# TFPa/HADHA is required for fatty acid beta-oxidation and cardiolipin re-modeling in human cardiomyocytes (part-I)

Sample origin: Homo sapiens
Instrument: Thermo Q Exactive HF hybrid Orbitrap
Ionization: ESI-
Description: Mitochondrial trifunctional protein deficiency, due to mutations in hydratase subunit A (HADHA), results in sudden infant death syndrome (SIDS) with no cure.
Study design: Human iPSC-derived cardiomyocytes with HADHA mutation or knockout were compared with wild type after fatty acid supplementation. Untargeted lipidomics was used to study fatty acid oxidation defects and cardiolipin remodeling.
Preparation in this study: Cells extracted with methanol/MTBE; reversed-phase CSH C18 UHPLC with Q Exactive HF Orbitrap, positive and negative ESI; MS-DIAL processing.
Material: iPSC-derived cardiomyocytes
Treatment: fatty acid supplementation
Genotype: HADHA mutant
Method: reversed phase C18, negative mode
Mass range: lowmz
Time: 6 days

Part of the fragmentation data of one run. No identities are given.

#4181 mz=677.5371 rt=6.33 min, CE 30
84.5283,0.43 87.8828,0.38
93.3404,0.40 96.4517,0.40
110.4006,0.38 217.5006,1.00
267.4725,0.48 294.4667,0.42
336.0940,0.49 617.5677,0.46

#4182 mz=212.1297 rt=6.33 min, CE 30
92.0493,0.28 136.0428,0.19
141.0005,0.24 146.0965,0.37
148.1122,1.00 156.0117,0.17

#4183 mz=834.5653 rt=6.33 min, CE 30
78.9579,0.04 305.2487,1.00
446.3034,0.05 464.3164,0.12
752.5593,0.37

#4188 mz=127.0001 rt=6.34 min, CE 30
80.9965,0.97 81.4389,1.00
106.5317,0.94 116.6888,0.87

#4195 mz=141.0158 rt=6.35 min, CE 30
72.7874,0.61 88.5618,0.61
91.3022,0.60 141.0192,1.00

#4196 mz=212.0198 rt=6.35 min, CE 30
92.0493,0.27 136.0427,0.20
141.0004,0.32 146.0965,0.44
148.1121,1.00 156.0115,0.18

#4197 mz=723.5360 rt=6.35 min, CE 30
99.9248,0.03 100.9324,0.40
115.9195,1.00 158.9746,0.43
212.7570,0.04

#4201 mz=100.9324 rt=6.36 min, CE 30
99.9246,0.73 100.9323,1.00

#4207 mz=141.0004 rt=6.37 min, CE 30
76.8147,0.77 92.0459,0.87
139.4916,1.00

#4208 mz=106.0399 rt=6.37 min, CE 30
101.0745,0.03 106.0399,1.00

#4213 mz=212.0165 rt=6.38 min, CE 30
92.0493,0.32 136.0426,0.25
141.0004,0.33 146.0965,0.47
148.1122,1.00 156.0113,0.20

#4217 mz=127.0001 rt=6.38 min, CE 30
72.9067,1.00 73.0752,0.84
77.0464,0.92 96.0092,0.84
99.0572,0.69 105.0923,0.90
106.0078,0.93 107.8544,0.77
114.0956,0.84 116.0707,0.94
116.8866,0.87 116.8996,0.89
122.8451,0.83

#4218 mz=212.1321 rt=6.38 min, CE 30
92.0493,0.27 134.0269,0.05
136.0426,0.18 141.0004,0.27
146.0965,0.44 148.1121,1.00
156.0113,0.21

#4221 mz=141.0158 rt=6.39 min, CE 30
93.3336,0.72 118.6142,0.89
141.0194,1.00

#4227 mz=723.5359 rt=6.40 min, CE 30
100.9324,0.35 115.9195,1.00
158.9745,0.49

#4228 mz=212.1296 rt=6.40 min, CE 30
92.0493,0.29 134.0268,0.06
136.0426,0.20 141.0004,0.29
146.0965,0.43 148.1121,1.00
156.0114,0.18

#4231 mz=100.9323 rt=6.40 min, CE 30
75.4868,0.01 79.7349,0.01
100.9324,1.00

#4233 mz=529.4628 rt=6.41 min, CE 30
89.0074,0.01 104.9672,0.01
115.9928,0.01 118.8769,0.01
267.2691,0.01 269.2866,0.01
341.7329,0.01 425.6952,0.01
529.4630,1.00

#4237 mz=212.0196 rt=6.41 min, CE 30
92.0493,0.31 136.0427,0.22
141.0005,0.28 146.0965,0.43
148.1122,1.00 156.0113,0.22

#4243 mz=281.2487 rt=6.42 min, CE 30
129.8922,0.01 281.2487,1.00

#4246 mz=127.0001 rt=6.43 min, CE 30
71.1270,0.74 72.5827,0.74
78.1824,0.79 103.9715,1.00
107.4154,0.76 125.4354,0.90

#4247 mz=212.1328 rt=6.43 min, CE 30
92.0493,0.32 134.0272,0.06
136.0427,0.23 141.0006,0.32
146.0966,0.41 148.1122,1.00
156.0115,0.19

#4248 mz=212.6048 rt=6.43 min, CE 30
92.0493,0.32 134.0268,0.05
136.0427,0.25 141.0005,0.37
146.0965,0.47 147.0997,0.08
148.1122,1.00 149.1157,0.18
156.0115,0.23

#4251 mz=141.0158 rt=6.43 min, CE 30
71.0618,0.42 78.9999,0.46
141.0190,1.00

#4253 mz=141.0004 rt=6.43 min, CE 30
141.0192,1.00 141.0448,0.29

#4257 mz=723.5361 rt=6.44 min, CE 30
100.9324,0.30 115.9195,1.00
158.9746,0.58

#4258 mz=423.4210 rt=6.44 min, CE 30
105.8523,0.01 105.8614,0.01
423.4211,1.00

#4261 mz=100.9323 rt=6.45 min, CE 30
99.9246,0.75 100.9324,1.00

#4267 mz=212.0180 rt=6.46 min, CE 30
92.0493,0.29 136.0426,0.19
141.0004,0.28 146.0966,0.41
148.1122,1.00 156.0118,0.18

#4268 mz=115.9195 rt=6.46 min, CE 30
89.0133,0.75 99.9249,0.12
115.9194,1.00

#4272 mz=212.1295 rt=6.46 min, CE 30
92.0494,0.27 134.0267,0.05
136.0426,0.20 141.0005,0.26
146.0965,0.44 148.1122,1.00
156.0117,0.19

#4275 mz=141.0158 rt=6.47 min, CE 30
71.8695,0.39 80.7280,0.38
130.1340,0.42 141.0196,1.00

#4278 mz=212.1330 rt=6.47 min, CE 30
92.0494,0.30 136.0427,0.20
141.0007,0.33 146.0964,0.41
148.1122,1.00 156.0115,0.22
212.1328,0.05

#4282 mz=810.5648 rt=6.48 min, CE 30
281.2487,1.00 309.2802,0.20
446.3044,0.03 464.3134,0.07
728.5610,0.47

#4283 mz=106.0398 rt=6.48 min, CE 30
106.0399,1.00

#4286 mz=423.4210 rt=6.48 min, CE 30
105.8523,0.01 105.8613,0.01
423.4211,1.00

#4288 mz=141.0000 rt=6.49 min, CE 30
89.2350,0.79 99.3317,0.81
114.0095,1.00

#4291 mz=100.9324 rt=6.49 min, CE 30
76.9677,0.01 89.4190,0.01
92.7563,0.01 100.9324,1.00

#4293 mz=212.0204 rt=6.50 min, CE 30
92.0494,0.31 134.0269,0.05
136.0426,0.19 141.0005,0.26
146.0966,0.42 148.1122,1.00
156.0116,0.20

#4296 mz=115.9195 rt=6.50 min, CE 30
89.0131,0.74 99.9246,0.17
115.9193,1.00

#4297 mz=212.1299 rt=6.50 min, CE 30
92.0492,0.27 136.0429,0.20
141.0004,0.30 146.0965,0.43
148.1122,1.00 156.0116,0.21

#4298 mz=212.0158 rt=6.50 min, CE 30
92.0493,0.29 134.0273,0.05
136.0425,0.21 141.0005,0.32
146.0965,0.45 148.1122,1.00
156.0116,0.23

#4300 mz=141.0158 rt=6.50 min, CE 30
72.0847,0.23 93.9565,0.26
98.9283,0.27 114.0088,0.28
141.0196,1.00

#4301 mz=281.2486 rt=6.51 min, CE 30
281.1067,0.03 281.2486,1.00

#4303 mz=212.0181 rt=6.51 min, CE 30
92.0493,0.30 136.0427,0.21
141.0004,0.34 146.0966,0.50
148.1122,1.00 156.0114,0.22
212.0153,0.06

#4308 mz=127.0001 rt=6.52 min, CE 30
70.0834,0.72 77.9231,0.88
78.9450,0.74 81.0835,0.75
86.0126,1.00 94.0393,0.72
96.0997,0.71 101.1248,0.86
104.9650,0.82 105.9897,0.74
109.9075,0.72 117.9528,0.80
121.0833,0.77

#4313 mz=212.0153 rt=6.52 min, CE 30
92.0494,0.29 134.0272,0.06
136.0426,0.22 141.0004,0.31
146.0966,0.46 148.1122,1.00
156.0116,0.19

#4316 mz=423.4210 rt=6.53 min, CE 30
105.8524,0.01 105.8598,0.01
217.5126,0.01 423.4211,1.00

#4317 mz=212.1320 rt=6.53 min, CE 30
92.0493,0.32 134.0268,0.06
136.0425,0.26 141.0004,0.30
146.0965,0.47 148.1122,1.00
156.0115,0.22

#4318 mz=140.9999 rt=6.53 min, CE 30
114.6020,0.97 134.5633,1.00

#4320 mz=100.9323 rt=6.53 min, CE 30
92.1756,0.01 98.1749,0.01
100.9324,1.00
